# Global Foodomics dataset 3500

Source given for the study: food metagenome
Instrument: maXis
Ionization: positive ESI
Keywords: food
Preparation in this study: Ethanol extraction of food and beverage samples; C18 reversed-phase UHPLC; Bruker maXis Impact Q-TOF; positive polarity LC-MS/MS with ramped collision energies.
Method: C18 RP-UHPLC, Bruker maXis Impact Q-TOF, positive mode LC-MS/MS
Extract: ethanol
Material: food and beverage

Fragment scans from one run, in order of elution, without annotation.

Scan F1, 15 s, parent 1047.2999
705.185 1000
706.188 287
707.187 136
543.133 62
365.106 34
708.189 28

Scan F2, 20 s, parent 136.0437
119.036 1000
92.026 245
120.039 109
91.055 70
94.040 67
94.068 58
109.052 48
92.055 42
107.049 33
93.057 25

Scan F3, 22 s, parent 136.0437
119.036 1000
92.025 238
120.041 122
91.054 88
94.066 68
92.050 57
94.040 48
77.012 38
78.035 36

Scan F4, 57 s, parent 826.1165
622.029 1000
188.072 401
205.098 264
623.025 124
189.076 88
624.038 51
209.083 31
146.061 30
206.103 26
643.997 22
203.054 21

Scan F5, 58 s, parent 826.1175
622.028 1000
188.073 357
623.028 175
205.099 121
209.077 41
189.075 29
146.062 26
644.010 20

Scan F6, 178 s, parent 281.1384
124.088 1000
186.035 534
108.045 523
204.045 400
92.050 395
156.013 312
213.114 160
125.091 115
158.008 84
187.039 78
123.080 74
95.060 63
97.065 62
279.094 56
177.130 55
221.120 55
157.015 53
205.045 50
111.079 49
96.068 44
162.096 44
96.044 44

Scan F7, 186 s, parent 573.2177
573.217 1000
249.113 43
277.139 40
267.123 35
378.071 34
325.163 33
153.127 30
326.088 30

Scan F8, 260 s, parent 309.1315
156.078 1000
156.012 367
108.046 344
92.051 155
245.104 112
154.062 108
218.025 106
173.059 77
155.070 64
230.081 52
141.054 40
127.051 39
157.079 38

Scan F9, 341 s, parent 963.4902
963.491 1000
441.374 671
423.364 667
442.377 363
424.367 361
163.061 312
141.019 179
203.182 116
599.391 112
507.133 106
145.051 97
217.195 90
405.354 83
443.380 82
159.031 73
219.176 67
600.397 66
406.353 64
321.082 63
233.191 62
425.369 62
221.191 57

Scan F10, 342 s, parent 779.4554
421.348 1000
439.358 950
422.352 381
440.363 340
219.174 338
203.180 282
123.042 262
215.182 171
457.372 171
175.148 162
211.098 149
197.080 146
567.405 146
423.355 145
161.133 144
129.056 135
201.164 128
251.124 126
181.085 125
255.122 122
233.191 119
217.195 116

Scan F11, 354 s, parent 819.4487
819.451 1000
197.079 130
361.074 130
209.083 118
211.095 100
123.082 91
251.124 89
255.120 84
181.085 82
137.057 77
237.111 76
123.042 75
403.191 61
341.160 51
817.412 50
311.152 44
223.096 43
97.065 42
401.178 41
439.228 41
343.068 39
387.200 37

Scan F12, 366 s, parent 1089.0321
507.135 1000
423.361 615
405.353 278
424.373 150
136.080 146
159.092 129
163.063 129
147.068 124
127.042 120
331.098 118
203.184 109
217.196 108
145.051 102
204.087 93
622.026 93
209.081 91
963.465 91
702.410 84
99.048 84
445.135 81
197.079 80
965.469 79

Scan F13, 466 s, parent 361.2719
361.270 1000
123.082 185
97.065 167
109.102 155
111.082 119
139.077 89
359.253 87
165.093 80
153.093 77
85.068 75
163.115 71
175.112 64
145.103 63
255.116 63
201.170 58
123.042 58
135.115 55

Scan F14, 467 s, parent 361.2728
361.272 1000
123.081 135
109.102 131
149.097 110
97.066 105
123.044 105
111.044 102
307.156 87
157.097 85
207.101 84
95.051 77
303.159 73
191.110 71
359.252 69
139.072 67
179.069 67
359.176 67
109.068 65
305.133 65
95.086 65
137.096 65
135.083 62

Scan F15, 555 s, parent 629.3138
123.043 1000
329.159 957
197.080 622
255.122 488
341.156 452
123.081 423
181.086 422
209.080 411
323.150 411
137.058 405
193.086 356
327.142 353
325.164 318
195.100 312
313.163 294
295.155 287
237.109 282
309.169 279
183.063 265
385.186 264
223.097 252
267.119 248

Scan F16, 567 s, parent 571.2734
123.042 1000
329.158 791
209.079 747
181.084 633
267.122 498
197.080 479
137.059 467
255.121 444
195.100 429
123.081 391
179.105 362
253.106 348
325.159 345
251.124 342
327.143 310
295.153 304
313.163 297
237.112 291
179.070 272
309.135 267
311.148 265
193.083 243

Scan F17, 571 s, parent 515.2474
123.043 1000
137.058 519
181.085 494
255.121 452
267.122 442
195.102 388
237.111 376
123.080 333
197.081 327
209.078 324
283.265 300
271.114 249
253.105 247
256.267 241
193.083 229
211.096 229
97.066 219
513.268 210
295.153 207
512.504 203
177.092 189
139.077 177

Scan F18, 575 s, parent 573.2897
329.159 1000
123.043 885
181.085 857
255.120 519
197.080 515
209.080 436
237.110 385
571.295 350
251.126 326
295.154 311
123.082 305
193.083 301
571.465 296
235.132 292
223.095 287
137.058 286
195.101 279
211.093 270
139.074 256
169.088 246
179.069 246
179.103 240

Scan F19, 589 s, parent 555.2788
181.086 1000
123.043 868
123.082 742
295.154 628
137.059 588
237.112 561
255.120 499
251.129 480
195.101 465
311.145 463
295.115 438
209.077 430
313.162 417
197.079 404
177.091 349
193.086 348
179.107 342
329.159 342
267.121 322
179.069 321
309.171 313
123.117 306

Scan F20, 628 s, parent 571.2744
123.043 1000
181.085 834
329.158 683
209.080 603
255.122 603
123.081 601
197.080 569
195.101 470
313.164 467
237.110 414
137.058 379
267.122 366
295.152 341
253.105 299
325.160 296
251.127 293
179.105 285
265.105 285
179.069 280
109.102 265
193.083 264
323.148 242

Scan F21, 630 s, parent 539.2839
282.281 1000
123.081 631
123.043 584
181.085 570
237.109 353
109.102 312
97.066 298
137.060 269
137.097 263
197.079 248
179.106 243
295.151 229
223.096 227
323.147 227
539.286 218
123.117 214
124.087 210
193.083 203
309.167 202
125.097 199
195.101 199
299.308 198

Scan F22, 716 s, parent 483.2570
124.089 1000
123.081 363
123.042 317
181.085 241
179.107 226
237.110 223
195.101 211
235.134 178
97.066 170
193.084 157
113.062 146
139.076 130
137.062 128
483.251 124
179.067 123
481.265 119
295.151 118
125.092 117
209.081 116
353.200 100
177.091 99
183.063 95

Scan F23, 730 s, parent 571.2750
329.159 1000
181.084 905
123.043 662
255.120 515
197.080 489
137.059 378
195.101 373
193.082 363
253.106 338
209.081 327
237.115 306
267.120 304
313.160 279
211.096 269
325.162 254
123.080 244
183.063 242
569.293 238
138.066 218
295.154 213
251.126 213
571.280 213

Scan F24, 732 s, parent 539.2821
282.281 1000
237.111 406
295.152 380
193.085 375
123.043 355
181.085 317
223.095 279
177.090 262
179.069 260
209.080 226
277.144 226
283.281 216
539.277 212
197.079 204
537.259 199
123.081 196
183.065 192
279.121 184
137.058 173
191.068 162
537.310 161
281.298 160

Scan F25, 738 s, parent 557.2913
123.044 1000
181.085 681
209.080 446
197.079 376
295.151 373
137.060 354
255.123 350
195.100 342
237.111 336
313.166 319
329.157 302
177.089 296
253.143 264
235.132 262
211.096 258
555.279 247
193.084 230
557.297 212
179.070 210
325.166 205
251.128 195
121.064 191

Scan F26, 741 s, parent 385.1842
255.122 1000
183.064 651
123.043 604
137.058 243
121.063 232
165.052 200
181.084 200
237.111 193
123.081 189
197.078 188
223.096 182
179.106 163
209.078 163
193.084 142
195.101 135
251.125 126
179.070 122
138.066 112
125.023 106
385.183 96
235.134 83
225.073 80

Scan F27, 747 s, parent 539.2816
123.043 1000
295.152 570
181.085 506
237.111 465
195.100 419
209.080 412
282.281 399
193.085 383
179.069 351
255.121 348
179.108 342
251.125 334
235.131 330
537.272 329
223.097 319
281.138 299
293.137 277
239.091 258
121.063 254
197.078 251
137.059 249
295.118 249

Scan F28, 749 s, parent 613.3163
329.158 1000
123.043 766
181.084 680
197.080 591
209.080 573
341.160 493
255.123 485
137.059 479
195.100 478
313.166 474
237.112 392
295.152 379
311.151 321
223.096 315
235.132 303
251.126 302
253.104 291
193.084 291
369.188 286
325.168 284
293.139 282
165.053 258

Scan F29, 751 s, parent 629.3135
329.160 1000
123.043 606
255.122 408
313.163 366
209.081 338
325.162 317
195.100 315
197.081 306
323.147 301
181.085 270
311.150 269
341.157 264
237.111 259
183.065 226
295.152 224
137.060 220
251.127 217
267.122 207
629.319 190
223.096 176
211.095 159
627.316 156

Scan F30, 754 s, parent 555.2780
123.043 1000
181.086 919
209.080 542
237.110 528
197.081 478
313.163 458
295.152 452
255.122 442
195.103 394
223.096 392
137.058 391
251.127 359
193.084 352
295.115 350
309.169 321
293.136 306
177.090 304
183.062 287
311.149 282
179.070 281
253.107 276
555.280 273

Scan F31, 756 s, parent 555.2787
123.043 1000
181.085 950
209.081 604
237.113 550
223.095 546
195.102 536
295.155 520
255.120 439
251.127 403
311.146 401
193.083 378
295.115 362
179.070 360
253.104 360
267.121 343
293.136 342
309.168 310
137.059 309
351.176 307
555.279 305
325.160 291
211.094 290

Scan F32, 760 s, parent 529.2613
123.042 1000
209.081 698
197.081 583
181.084 499
255.122 498
267.122 453
137.059 442
329.159 392
529.262 358
325.163 316
237.112 313
195.100 303
193.085 299
235.132 268
283.116 261
527.250 261
239.127 219
295.150 219
177.090 215
211.094 214
223.098 209
251.127 204

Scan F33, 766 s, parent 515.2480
123.043 1000
197.079 920
181.085 697
137.058 662
255.120 572
209.081 522
195.100 495
183.065 414
193.084 406
251.127 366
237.112 356
223.093 328
267.124 315
163.075 293
271.118 271
179.068 256
253.108 250
211.096 241
295.152 237
311.147 225
325.169 222
513.270 216

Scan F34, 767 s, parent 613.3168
329.160 1000
123.043 793
137.059 621
181.086 593
255.122 576
295.152 499
195.102 477
197.081 439
237.111 439
313.164 436
311.149 428
209.080 405
341.158 338
309.170 320
183.064 287
253.106 279
223.096 276
251.127 274
307.153 259
297.135 253
309.134 250
295.115 247

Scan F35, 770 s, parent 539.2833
123.043 1000
181.085 614
295.153 591
251.127 579
237.111 565
193.086 560
235.132 530
295.117 461
277.142 403
293.136 394
223.096 389
539.287 377
537.263 371
137.058 328
179.104 318
195.101 307
221.116 302
307.155 301
255.121 299
209.078 297
265.105 288
351.179 284

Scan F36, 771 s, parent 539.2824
123.043 1000
295.154 888
235.133 703
195.100 699
181.085 686
237.111 541
221.117 524
223.096 502
209.079 492
539.279 442
251.127 440
137.059 392
537.261 374
279.121 356
351.182 355
267.122 351
197.081 344
255.124 333
295.115 331
193.086 326
263.128 302
279.158 300

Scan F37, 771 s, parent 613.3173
329.158 1000
123.043 956
181.084 560
255.122 529
197.079 503
341.158 498
311.148 492
195.100 473
313.163 456
295.153 418
193.086 406
209.081 404
137.059 352
251.125 328
235.132 317
309.132 317
223.096 311
237.111 296
183.064 288
211.094 279
253.107 278
353.194 206

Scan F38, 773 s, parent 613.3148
329.157 1000
123.043 948
137.059 595
197.080 562
255.123 556
195.101 553
295.153 507
181.084 471
237.111 449
313.162 445
311.146 378
341.160 357
223.098 344
209.079 341
325.165 321
251.130 307
309.132 306
221.117 300
369.191 296
183.064 268
309.170 263
323.150 258

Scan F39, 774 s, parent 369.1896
237.111 1000
209.080 860
183.064 683
123.042 550
181.085 494
367.173 444
255.122 368
179.069 347
223.095 290
369.188 229
137.057 221
163.074 208
179.105 189
238.115 176
210.081 171
197.079 169
221.115 169
309.166 166
293.137 161
193.084 161
165.052 157
121.063 155

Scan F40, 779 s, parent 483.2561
123.042 1000
181.085 930
237.111 628
235.132 614
295.154 583
209.081 556
483.257 479
223.095 478
195.100 427
481.242 423
163.073 374
255.120 370
277.143 358
121.064 333
193.085 321
177.090 307
251.126 298
137.058 289
179.106 272
311.146 271
197.080 270
221.118 263

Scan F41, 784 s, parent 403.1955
255.121 1000
197.079 760
123.043 671
403.197 542
183.065 319
181.086 271
329.156 203
179.069 188
137.058 186
256.126 179
197.116 173
347.260 149
269.140 138
155.068 133
211.097 126
99.045 124
95.050 124
271.122 124
179.104 121
213.111 119
401.212 108
347.183 107

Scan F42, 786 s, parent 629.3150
329.159 1000
123.043 961
181.085 760
255.122 647
195.101 621
137.059 537
341.160 458
323.148 405
209.080 401
311.147 386
325.162 370
197.080 364
183.064 356
267.122 349
313.164 346
223.095 325
211.093 318
251.127 314
237.110 311
193.085 306
295.152 290
327.144 248

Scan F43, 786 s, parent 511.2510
209.079 1000
123.043 999
181.084 758
267.122 685
237.110 476
509.236 461
265.106 460
197.079 453
137.058 450
223.096 450
193.085 439
235.130 436
511.249 424
509.264 373
195.100 332
249.110 329
253.106 329
251.128 317
221.117 303
207.102 288
293.173 287
323.150 270
